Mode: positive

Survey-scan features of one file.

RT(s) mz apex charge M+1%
366 466.287 4.2e3 1 26
367 208.944 4.1e3 - -
367 298.345 3.7e3 - -
367 272.933 7.5e3 - -
367 235.169 6.8e3 - -
367 231.907 5.9e3 - -
368 528.308 1.3e4 1 29
368 508.337 9.0e3 1 32
368 217.104 4.6e3 - -
368 286.310 1.1e4 1 18
368 125.087 5.3e3 - -
368 268.301 5.6e3 - -
368 314.277 3.5e3 - -
369 454.292 2.2e4 1 21
369 246.623 6.6e3 - -
369 476.273 4.0e3 1 32
369 570.354 1.4e4 1 33
369 304.656 5.2e3 2 52
369 546.356 4.2e3 1 29
369 282.907 4.2e3 - -
369 147.035 4.1e3 - -
369 340.318 3.7e3 - -
370 279.233 1.7e4 1 18
370 597.279 5.0e3 1 41
370 301.633 3.9e3 1 33
370 457.202 3.9e3 - -
370 627.532 3.6e3 - -
370 580.292 1.5e4 1 33
370 496.566 1.2e4 - -
370 309.622 9.0e3 2 30
370 336.220 4.2e3 - -
370 61.008 9.0e3 - -
370 276.650 6.3e3 - -
370 240.099 6.0e3 - -
370 478.328 5.8e3 - -
370 291.230 4.8e3 1 27
370 229.142 4.2e3 - -
370 790.553 3.6e3 - -
371 399.765 3.4e3 - -
371 291.233 5.1e3 1 25
